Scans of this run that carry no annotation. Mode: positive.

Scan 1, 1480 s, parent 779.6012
strong, > 25 %: 779.601 | weak, ≤ 5 %: 625.433

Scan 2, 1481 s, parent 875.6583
strong, > 25 %: 875.659

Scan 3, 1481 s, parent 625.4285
strong, > 25 %: 625.429 | weak, ≤ 5 %: 70.065, 623.499

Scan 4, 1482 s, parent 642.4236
strong, > 25 %: 642.424

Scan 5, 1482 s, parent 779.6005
strong, > 25 %: 779.601 | weak, ≤ 5 %: 778.511, 779.017

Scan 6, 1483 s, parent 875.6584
strong, > 25 %: 875.659

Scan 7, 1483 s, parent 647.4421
strong, > 25 %: 647.443 | weak, ≤ 5 %: 644.944, 645.482

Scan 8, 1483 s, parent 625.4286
strong, > 25 %: 625.430 | weak, ≤ 5 %: 623.501

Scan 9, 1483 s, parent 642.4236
strong, > 25 %: 642.425 | weak, ≤ 5 %: 307.264, 309.279

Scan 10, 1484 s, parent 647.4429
strong, > 25 %: 647.443 | weak, ≤ 5 %: 309.279, 644.945

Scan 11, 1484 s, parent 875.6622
strong, > 25 %: 875.660

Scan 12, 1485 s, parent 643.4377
strong, > 25 %: 643.436 | medium, 5–25 %: 309.280 | weak, ≤ 5 %: 265.961, 307.264

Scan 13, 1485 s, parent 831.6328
strong, > 25 %: 831.633 | weak, ≤ 5 %: 749.581, 775.596

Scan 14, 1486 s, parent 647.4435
strong, > 25 %: 647.443 | weak, ≤ 5 %: 307.266, 309.279, 644.943

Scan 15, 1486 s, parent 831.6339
strong, > 25 %: 831.633 | weak, ≤ 5 %: 749.579, 775.597

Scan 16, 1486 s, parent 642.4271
strong, > 25 %: 642.425 | weak, ≤ 5 %: 307.265, 309.279

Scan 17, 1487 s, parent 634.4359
strong, > 25 %: 634.435 | weak, ≤ 5 %: 632.438

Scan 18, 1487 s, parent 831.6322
strong, > 25 %: 831.632 | weak, ≤ 5 %: 749.581, 775.597

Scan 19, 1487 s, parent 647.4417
strong, > 25 %: 647.443 | weak, ≤ 5 %: 309.279

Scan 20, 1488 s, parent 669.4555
strong, > 25 %: 669.456 | weak, ≤ 5 %: 309.279, 666.960

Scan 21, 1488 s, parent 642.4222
strong, > 25 %: 642.425 | weak, ≤ 5 %: 307.266, 309.279

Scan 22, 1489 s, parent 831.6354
strong, > 25 %: 831.633 | weak, ≤ 5 %: 749.583, 775.592

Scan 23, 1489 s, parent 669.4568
strong, > 25 %: 669.455 | weak, ≤ 5 %: 307.265, 309.280, 666.957, 667.463

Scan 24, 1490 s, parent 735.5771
strong, > 25 %: 735.576 | medium, 5–25 %: 669.456, 669.958

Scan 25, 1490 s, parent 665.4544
strong, > 25 %: 665.453 | medium, 5–25 %: 307.265, 309.280 | weak, ≤ 5 %: 308.266, 663.468

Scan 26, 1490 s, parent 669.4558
strong, > 25 %: 669.455 | weak, ≤ 5 %: 307.263, 309.279, 310.282, 666.958

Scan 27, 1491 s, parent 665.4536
strong, > 25 %: 665.453 | medium, 5–25 %: 307.264, 309.279 | weak, ≤ 5 %: 255.233, 310.283, 663.466

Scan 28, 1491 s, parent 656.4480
strong, > 25 %: 656.447 | medium, 5–25 %: 654.452

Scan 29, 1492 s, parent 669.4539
strong, > 25 %: 669.455 | weak, ≤ 5 %: 307.264, 308.267, 309.280, 666.957

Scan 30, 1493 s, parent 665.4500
strong, > 25 %: 665.453 | medium, 5–25 %: 307.264, 309.280 | weak, ≤ 5 %: 310.284, 663.466

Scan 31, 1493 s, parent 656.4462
strong, > 25 %: 656.448 | medium, 5–25 %: 654.451

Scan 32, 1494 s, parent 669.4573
strong, > 25 %: 669.455 | weak, ≤ 5 %: 307.263, 309.280

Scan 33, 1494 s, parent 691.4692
strong, > 25 %: 691.469 | weak, ≤ 5 %: 691.551

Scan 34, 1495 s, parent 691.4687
strong, > 25 %: 691.469 | weak, ≤ 5 %: 309.280

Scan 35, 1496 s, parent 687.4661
strong, > 25 %: 687.467 | medium, 5–25 %: 307.263, 309.280, 685.489

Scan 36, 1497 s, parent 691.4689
strong, > 25 %: 691.469 | weak, ≤ 5 %: 307.265, 309.280

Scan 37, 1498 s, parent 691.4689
strong, > 25 %: 691.469 | weak, ≤ 5 %: 307.264, 309.280, 310.282, 688.973

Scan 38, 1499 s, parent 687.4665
strong, > 25 %: 309.280, 687.466 | medium, 5–25 %: 307.264, 310.282 | weak, ≤ 5 %: 685.491

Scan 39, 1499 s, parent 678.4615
strong, > 25 %: 678.461 | medium, 5–25 %: 70.065, 115.087, 642.427, 642.929, 676.461

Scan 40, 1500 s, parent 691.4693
strong, > 25 %: 691.470 | weak, ≤ 5 %: 307.264, 309.281, 310.282, 688.970

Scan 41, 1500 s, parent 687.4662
strong, > 25 %: 687.467 | medium, 5–25 %: 307.265, 309.280 | weak, ≤ 5 %: 81.070, 255.233, 308.268, 310.283

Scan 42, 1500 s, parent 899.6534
strong, > 25 %: 899.654 | medium, 5–25 %: 691.473, 691.973 | weak, ≤ 5 %: 692.471

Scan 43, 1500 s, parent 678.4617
strong, > 25 %: 678.462 | medium, 5–25 %: 115.087, 642.425 | weak, ≤ 5 %: 70.065, 642.930

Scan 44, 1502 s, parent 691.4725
strong, > 25 %: 691.470 | weak, ≤ 5 %: 307.265, 309.279, 310.283, 688.973

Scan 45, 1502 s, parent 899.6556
strong, > 25 %: 899.653 | weak, ≤ 5 %: 691.469, 691.969

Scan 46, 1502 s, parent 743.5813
strong, > 25 %: 743.580 | weak, ≤ 5 %: 741.610

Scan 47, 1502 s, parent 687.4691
strong, > 25 %: 687.466 | medium, 5–25 %: 307.264, 309.279

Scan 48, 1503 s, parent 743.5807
strong, > 25 %: 743.580 | weak, ≤ 5 %: 741.608

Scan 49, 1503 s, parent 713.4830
strong, > 25 %: 713.482 | weak, ≤ 5 %: 166.976, 309.279

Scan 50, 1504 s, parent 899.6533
strong, > 25 %: 899.652

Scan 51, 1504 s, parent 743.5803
strong, > 25 %: 743.580 | weak, ≤ 5 %: 713.480, 713.980, 741.613

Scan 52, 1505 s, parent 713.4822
strong, > 25 %: 713.482 | weak, ≤ 5 %: 166.976, 307.264, 309.280

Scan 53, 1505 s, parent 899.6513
strong, > 25 %: 899.653

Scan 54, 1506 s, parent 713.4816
strong, > 25 %: 713.481 | weak, ≤ 5 %: 95.086, 166.975, 307.265, 309.280

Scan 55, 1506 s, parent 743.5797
strong, > 25 %: 743.580 | weak, ≤ 5 %: 137.069, 713.481, 713.984, 741.611

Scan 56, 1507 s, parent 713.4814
strong, > 25 %: 713.482 | weak, ≤ 5 %: 307.264, 309.280, 310.284

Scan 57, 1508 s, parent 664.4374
strong, > 25 %: 664.437 | medium, 5–25 %: 663.466

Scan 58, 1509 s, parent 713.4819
strong, > 25 %: 713.482 | weak, ≤ 5 %: 166.975, 307.264, 309.279, 310.282, 710.986

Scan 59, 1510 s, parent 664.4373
strong, > 25 %: 664.437 | medium, 5–25 %: 663.463

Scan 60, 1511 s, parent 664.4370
strong, > 25 %: 664.437 | weak, ≤ 5 %: 663.467

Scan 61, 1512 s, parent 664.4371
strong, > 25 %: 664.437 | weak, ≤ 5 %: 663.468

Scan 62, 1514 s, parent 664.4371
strong, > 25 %: 664.437 | weak, ≤ 5 %: 663.465

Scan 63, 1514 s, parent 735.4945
strong, > 25 %: 735.495

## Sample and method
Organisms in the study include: Alphaproteobacteria, Gammaproteobacteria, Epsilonproteobacteria, Rubrobacteridae
Mass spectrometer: maXis
Material: bacterial cells
Method: C18 reversed phase, positive ESI, maXis QToF
Extract: acetone extract of biomass
Study: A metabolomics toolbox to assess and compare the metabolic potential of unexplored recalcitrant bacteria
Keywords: recalcitrant bacteria, marine bacteria, soil bacteria, novel bacteria species
